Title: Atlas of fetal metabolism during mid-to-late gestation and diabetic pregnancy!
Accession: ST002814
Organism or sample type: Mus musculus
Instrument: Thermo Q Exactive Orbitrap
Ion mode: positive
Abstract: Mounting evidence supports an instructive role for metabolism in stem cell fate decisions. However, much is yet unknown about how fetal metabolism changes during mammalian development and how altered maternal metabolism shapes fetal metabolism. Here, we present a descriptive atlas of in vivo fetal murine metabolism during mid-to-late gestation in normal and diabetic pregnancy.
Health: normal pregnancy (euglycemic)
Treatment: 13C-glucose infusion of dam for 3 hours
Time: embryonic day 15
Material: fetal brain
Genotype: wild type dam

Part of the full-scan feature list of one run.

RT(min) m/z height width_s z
3.43 480.2306 1.4e4 13 -
3.43 238.1798 1.4e4 32 -
3.43 264.1588 1.1e4 22 -
3.48 220.0819 1.0e5 41 1
3.48 281.2944 1.0e5 51 -
3.48 184.0965 8.1e4 54 -
3.48 261.1203 4.6e4 165 -
3.48 257.1124 3.2e4 35 -
3.48 245.1178 2.6e4 41 -
3.48 74.0606 2.1e4 205 -
3.48 243.1368 1.8e4 54 -
3.48 269.1002 1.8e4 22 -
3.48 416.0270 1.6e4 57 -
3.48 271.1135 1.6e4 32 -
3.48 251.0771 1.6e4 16 -
3.48 227.1020 1.5e4 95 -
3.48 305.1236 1.3e4 38 -
3.48 192.1669 1.1e4 29 -
3.53 182.0558 8.0e4 38 -
3.53 90.0554 7.4e4 44 -
3.53 245.0948 6.4e4 48 -
3.53 220.2064 5.2e4 32 -
3.53 342.2014 4.8e4 108 -
3.53 220.1351 1.9e4 45 -
3.53 189.1483 1.8e4 108 -
3.53 262.1430 1.5e4 45 -
3.53 169.0857 1.2e4 44 -
3.53 217.1796 8.8e3 13 -
3.59 114.0551 1.5e5 13 -
3.59 220.1552 8.8e4 29 -
3.59 242.1125 8.3e4 38 -
3.59 126.0662 4.6e4 44 -
3.59 182.0478 3.5e4 41 -
3.59 135.0754 3.3e4 38 -
3.59 270.1094 2.2e4 48 -
3.59 427.1543 1.8e4 38 -
3.59 446.0690 1.2e4 35 -
3.59 122.0600 1.1e4 29 -
3.59 240.1699 1.0e4 22 -
3.64 146.0809 2.1e5 45 1
3.64 245.1490 1.5e5 67 1
3.64 218.1019 5.5e4 48 -
3.64 195.0964 4.1e4 41 -
3.64 213.0518 2.0e4 29 -
3.64 176.0703 1.4e4 13 -
3.64 124.0393 1.4e4 32 -
3.64 212.0677 1.3e4 29 -
3.69 192.0863 1.7e5 41 1
3.69 220.1446 1.1e5 45 -
3.69 212.0863 8.8e4 111 -
3.69 171.0761 7.8e4 48 -
3.69 139.0500 7.4e4 38 -
3.69 185.0589 5.7e4 26 -
3.69 190.0142 5.7e4 35 -
3.69 200.0915 5.6e4 44 -
3.69 211.9959 4.0e4 32 -
3.69 126.0219 3.4e4 32 -
3.69 214.0683 3.1e4 38 -
3.69 166.0777 2.8e4 16 -
3.69 234.9819 2.3e4 32 -
3.69 246.1445 2.1e4 57 -
3.69 205.1181 1.9e4 32 -
3.69 355.1713 1.7e4 13 -
3.69 118.0686 1.2e4 57 -
3.69 226.1068 1.2e4 22 -
3.75 212.1296 9.4e4 57 -
3.75 215.1387 8.7e4 19 -
3.75 228.2681 5.0e4 41 -
3.75 271.0916 3.8e4 35 -
3.75 136.0213 2.9e4 13 -
3.75 258.1695 2.9e4 22 -
3.75 139.0422 2.3e4 26 -
3.75 423.0829 1.8e4 35 -
3.75 136.0790 1.7e4 19 -
3.75 104.0826 1.2e4 22 -
3.75 145.0687 1.1e4 13 -
3.75 173.1167 1.0e4 22 -
3.80 114.0982 5.3e4 29 -
3.80 333.1759 5.2e4 19 -
3.80 114.0806 4.8e4 26 -
3.80 152.0374 4.3e4 35 -
3.80 186.0757 3.2e4 45 -
3.80 221.1483 2.9e4 45 -
3.80 188.0374 2.9e4 35 -
3.80 302.3045 2.7e4 29 -
3.80 401.1013 2.7e4 29 -
3.80 156.0651 1.8e4 63 -
3.86 120.0656 6.7e4 114 -
3.86 115.0867 3.9e4 16 -
3.86 136.0481 3.8e4 32 -
3.86 114.0705 3.6e4 26 -
3.86 114.0628 3.0e4 26 -
3.86 152.0564 2.7e4 32 -
3.86 352.1967 1.3e4 13 -
3.86 318.1902 1.2e4 29 -
3.86 272.1495 1.1e4 48 -
3.91 144.0653 9.6e4 60 -
3.91 325.1530 8.6e4 29 -
3.91 385.1958 8.3e4 35 1
3.91 252.1436 5.6e4 133 -
3.91 115.0633 5.6e4 32 -
3.91 174.0757 4.4e4 57 -
3.91 146.1174 4.2e4 51 -
3.91 227.1244 3.8e4 22 -
3.91 212.0515 3.3e4 92 -
3.91 180.0323 2.0e4 25 -
3.91 158.0648 1.8e4 35 -
3.91 300.2889 1.8e4 29 -
3.91 252.0894 1.5e4 38 -
3.91 253.2632 1.4e4 22 -
3.91 113.0598 1.3e4 29 -
3.91 194.1380 1.2e4 22 -
3.91 177.0545 9.8e3 22 -
3.96 166.1098 2.0e5 22 1
3.96 229.1541 1.8e5 48 1
3.96 166.0611 1.5e5 29 1
3.96 404.2169 1.4e5 25 1
3.96 166.0797 1.3e5 29 -
3.96 212.0123 1.0e5 51 -
3.96 167.0833 1.0e5 22 -
3.96 212.0586 9.4e4 35 -
3.96 188.0677 6.6e4 19 -
3.96 413.1226 6.2e4 45 -
3.96 166.0574 6.2e4 25 -
3.96 166.1005 6.0e4 22 -
3.96 190.0860 5.5e4 19 -
3.96 210.0499 5.3e4 25 -
3.96 114.0793 4.7e4 35 -
3.96 326.1449 4.4e4 25 -
3.96 149.0805 4.1e4 32 -
3.96 114.0621 3.1e4 32 -
3.96 383.1803 3.1e4 22 -
3.96 355.0923 3.0e4 19 -
3.96 333.1103 2.9e4 19 -
3.96 107.0492 2.5e4 19 -
3.96 120.0947 2.4e4 13 -
3.96 203.1023 2.3e4 108 -
3.96 278.1864 2.1e4 42 -
3.96 346.1308 2.0e4 13 -
3.96 548.2947 1.9e4 19 -
3.96 262.1924 1.9e4 38 -
3.96 77.0384 1.8e4 19 -
3.96 114.0499 1.8e4 19 -
3.96 254.1227 1.7e4 25 -
3.96 357.1646 1.7e4 22 -
3.96 339.1400 1.7e4 13 -
3.96 294.1538 1.7e4 22 -
3.96 144.0802 1.7e4 41 -
3.96 201.1231 1.5e4 38 -
3.96 231.1333 1.3e4 25 -
3.96 652.3735 1.3e4 22 -
3.96 114.0583 1.2e4 16 -
4.01 331.1641 1.6e5 16 1
4.01 228.2317 1.5e5 41 1
4.01 103.0545 7.3e4 22 -
4.01 149.0595 7.0e4 22 -
4.01 382.1994 4.8e4 48 -
4.01 118.0652 4.7e4 22 -
4.01 212.1082 4.0e4 32 -
4.01 336.1911 3.7e4 22 -
4.01 131.0491 3.7e4 29 -
4.01 472.1802 3.4e4 19 -
4.01 207.1127 3.2e4 25 -
4.01 170.0921 2.8e4 35 -
4.01 114.0696 2.4e4 26 -
4.01 91.0540 2.4e4 22 -
4.01 253.0926 2.3e4 64 -
4.01 365.2061 2.0e4 136 -
4.01 115.0584 1.9e4 35 -
4.01 269.1488 1.9e4 22 -
4.01 437.1682 1.6e4 19 -
4.01 171.0529 1.5e4 60 -
4.01 172.1095 1.4e4 22 -
4.01 171.0882 1.3e4 44 -
4.07 166.1066 1.3e5 26 1
4.07 212.0622 1.1e5 28 -
4.07 181.0524 8.0e4 35 -
4.07 227.1384 5.3e4 41 -
4.07 212.0737 3.4e4 67 -
4.07 244.0629 2.7e4 22 -
4.07 158.0962 2.4e4 32 -
4.07 371.0312 2.4e4 28 -
4.07 329.0833 2.4e4 28 -
4.07 180.1016 2.0e4 98 -
4.07 327.1545 1.9e4 19 -
4.07 116.0618 1.9e4 32 -
4.07 282.2207 1.3e4 45 -
4.07 332.1444 1.3e4 16 -
4.07 306.1802 1.2e4 25 -
4.12 166.1436 1.7e5 26 1
4.12 245.0763 1.5e5 25 -
4.12 113.0347 1.1e5 28 -
4.12 212.1260 8.7e4 22 -
4.12 184.1175 6.6e4 25 -
4.12 267.0580 4.1e4 22 -
4.12 330.0587 3.7e4 38 -
4.12 302.1588 3.6e4 19 -
4.12 138.0546 3.1e4 35 -
4.12 212.0538 3.0e4 70 -
4.12 380.1903 3.0e4 57 -
4.12 352.1227 2.8e4 41 -
4.12 212.1181 2.5e4 48 -
4.12 322.1057 2.4e4 25 -
4.12 212.0781 2.3e4 48 -
4.12 164.0739 2.3e4 22 -
4.12 148.1330 2.3e4 19 -
4.12 271.1392 1.8e4 25 -
4.12 167.0368 1.7e4 13 -
4.12 374.1047 1.6e4 25 -
4.12 320.0956 1.6e4 19 -
4.12 248.0634 1.5e4 19 -
4.12 602.3356 1.3e4 19 -
4.12 415.2099 1.3e4 19 -
4.12 479.0505 1.2e4 19 -
4.12 186.1234 1.2e4 51 -
4.17 478.1455 1.1e5 32 1
4.17 176.0914 8.5e4 35 -
4.17 258.0804 7.7e4 25 -
4.17 252.1243 6.8e4 22 -
4.17 159.0624 5.3e4 25 -
4.17 269.0736 4.0e4 32 -
4.17 189.0729 3.9e4 25 -
4.17 247.0918 3.5e4 25 -
4.17 200.1278 3.4e4 41 -
4.17 212.1379 3.0e4 57 -
4.17 289.0398 3.0e4 25 -
4.17 253.1284 2.7e4 32 -
4.17 150.0760 2.2e4 25 -
4.17 232.1286 2.0e4 25 -
4.17 454.1180 1.9e4 19 -
4.17 257.0841 1.9e4 13 -
4.17 251.1278 1.8e4 19 -
4.17 249.0896 1.4e4 16 -
4.23 158.0809 1.3e5 35 -
4.23 119.0703 1.1e5 22 -
4.23 255.1335 3.4e4 25 -
4.23 298.1658 2.5e4 19 -
4.23 281.1396 2.4e4 13 -
4.23 101.0600 2.2e4 25 -
4.23 178.0859 2.0e4 38 -
4.23 301.1386 1.2e4 16 -
4.23 183.0684 1.2e4 13 -
4.28 148.0965 1.0e5 32 -
4.28 137.0294 7.9e4 22 -
4.28 250.1040 7.5e4 16 -
4.28 254.1397 5.3e4 19 -
4.28 601.3326 4.1e4 41 -
4.28 137.0354 3.3e4 19 -
4.28 362.1194 3.0e4 16 -
4.28 182.1034 2.0e4 22 -
4.28 290.2681 1.6e4 114 -
4.28 210.1123 1.3e4 19 -
4.33 138.0427 2.1e5 22 -
4.33 200.2370 1.2e5 41 -
4.33 212.0841 1.0e5 139 -
4.33 268.1746 7.4e4 16 -
4.33 213.0939 7.1e4 149 -
4.33 154.0721 6.3e4 22 -
4.33 231.1074 2.8e4 29 -
4.38 132.0837 2.0e5 22 -
4.38 132.0960 1.9e5 19 -
4.38 212.1116 1.6e5 16 -
4.38 137.0030 1.3e5 19 -
4.38 137.0265 9.1e4 19 -
4.38 137.0412 8.4e4 19 -
4.38 137.0504 7.8e4 22 -
4.38 132.0943 6.6e4 35 -
4.38 144.0555 6.0e4 19 -
4.38 129.1023 4.4e4 13 -
4.38 350.1433 3.7e4 22 -
4.38 268.0233 3.1e4 25 -
4.38 184.0592 2.7e4 32 -
4.38 275.1593 2.4e4 19 -
4.38 438.1955 1.8e4 16 -
4.38 113.0541 1.7e4 22 -
4.38 180.0862 1.7e4 13 -
4.38 119.0353 1.6e4 16 -
4.38 201.0866 1.4e4 25 -
4.43 370.2325 1.8e5 41 1
4.43 350.1910 1.3e5 28 1
4.43 137.0885 1.2e5 19 -
4.43 307.1504 1.1e5 28 -
4.43 273.0834 9.6e4 25 -
4.43 137.0398 9.5e4 28 -
4.43 267.1331 9.5e4 35 -
4.43 192.0650 8.9e4 22 -
4.43 269.1365 6.2e4 22 -
4.43 326.1801 5.5e4 22 -
4.43 186.0870 5.5e4 28 -
4.43 324.1280 5.0e4 41 -
4.43 173.1280 4.5e4 44 -
4.43 233.1125 4.0e4 32 -
4.43 168.0764 3.9e4 25 -
4.43 420.1784 3.7e4 25 -
4.43 176.0655 3.7e4 38 -
4.43 136.0754 3.5e4 28 -
4.43 131.0531 3.5e4 19 -
4.43 322.1598 3.5e4 31 -
4.43 258.0941 3.0e4 32 -
4.43 161.0918 3.0e4 19 -
4.43 346.1096 3.0e4 16 -
4.43 137.0675 3.0e4 22 -
4.43 188.0916 2.7e4 139 -
4.43 394.1880 2.1e4 76 -
4.43 263.1959 2.0e4 22 -
4.43 395.0857 1.9e4 19 -
4.43 243.1697 1.8e4 22 -
4.43 228.0838 1.8e4 32 -
4.43 307.0928 1.7e4 16 -
4.43 301.1698 1.1e4 16 -
4.49 295.0654 2.1e5 28 1
4.49 132.1069 2.1e5 44 -
4.49 130.0497 1.8e5 47 -
4.49 132.0976 1.6e5 32 -
4.49 345.1295 1.1e5 22 -
4.49 231.0735 8.6e4 22 -
4.49 165.0859 8.5e4 22 -
4.49 198.0869 8.2e4 25 -
4.49 204.0854 6.8e4 38 -
4.49 137.0271 5.8e4 16 -
4.49 299.1173 4.5e4 44 -
4.49 364.1352 4.2e4 28 -
4.49 353.2011 4.2e4 25 -
4.49 197.1126 3.8e4 19 -
4.49 300.1201 3.4e4 25 -
4.49 321.0409 3.4e4 32 -
4.49 132.0567 3.3e4 22 -
4.49 311.0392 3.0e4 25 -
4.49 152.0703 2.8e4 22 -
4.49 455.2218 2.6e4 13 -
4.49 176.9994 2.4e4 19 -
4.49 370.1141 2.4e4 22 -
4.49 268.2550 2.3e4 19 -
4.49 144.1067 2.2e4 25 -
4.49 169.0966 1.4e4 32 -
4.54 85.0281 1.5e5 16 -
4.54 206.1392 9.7e4 35 -
4.54 197.0778 8.8e4 22 -
4.54 190.0820 7.6e4 25 -
4.54 241.1118 7.6e4 38 -
4.54 144.1472 5.3e4 22 -
4.54 204.0799 4.9e4 32 -
4.54 144.1204 4.8e4 38 -
4.54 413.1402 4.5e4 35 -
4.54 377.1168 3.9e4 22 -
4.54 257.0528 2.9e4 25 -
4.54 210.0786 2.4e4 38 -
4.54 135.0665 2.2e4 186 -
4.54 154.9899 2.0e4 66 -
4.54 292.1017 1.8e4 25 -
4.54 434.3337 1.8e4 127 -
4.59 205.1209 2.0e5 32 -
4.59 241.0788 1.9e5 35 1
4.59 187.1074 1.1e5 29 -
4.59 204.1623 1.0e5 32 -
4.59 200.1756 1.0e5 19 -
4.59 204.1069 9.5e4 28 -
4.59 204.0989 7.1e4 25 -
4.59 122.0690 7.1e4 22 -
4.59 132.0802 5.6e4 28 -
4.59 102.0908 3.6e4 22 -
4.59 353.1055 3.1e4 19 -
4.59 399.0178 2.8e4 28 -
4.59 206.1691 2.7e4 25 -
4.59 106.0864 2.7e4 113 -
4.59 342.3105 2.5e4 29 -
4.64 133.0312 1.6e5 16 -
4.64 102.0664 9.3e4 32 -
4.64 164.0915 7.3e4 75 -
4.64 244.0889 6.9e4 31 -
4.64 132.1103 5.1e4 38 -
4.64 132.1126 4.7e4 47 -
4.64 100.1117 4.0e4 25 -
4.64 174.1122 3.7e4 25 -
4.64 132.1154 3.1e4 22 -
4.70 132.1059 1.6e5 41 -
4.70 320.1807 1.3e5 25 1
4.70 202.1183 1.2e5 35 -
4.70 204.1354 1.1e5 32 -
4.70 145.0493 8.2e4 35 -
4.70 132.1085 7.5e4 41 -
4.70 204.1418 7.0e4 25 -
4.70 205.1158 4.7e4 22 -
4.70 205.0499 3.7e4 31 -
4.70 121.0583 3.6e4 16 -
4.70 121.0374 3.1e4 28 -
4.70 171.1085 2.6e4 32 -
4.70 420.1963 2.4e4 56 -
4.70 214.1260 2.4e4 91 -
4.70 434.0373 1.7e4 22 -
4.75 211.0684 1.6e5 25 -
4.75 186.1121 1.3e5 31 -
4.75 204.0824 1.2e5 19 -
4.75 150.0505 8.1e4 19 -
4.75 217.1175 6.8e4 38 -
4.75 204.1032 6.5e4 35 -
4.75 514.3109 6.5e4 35 -
4.75 193.1543 6.4e4 16 -
4.75 227.1129 2.9e4 31 -
4.75 91.2862 2.4e4 31 -
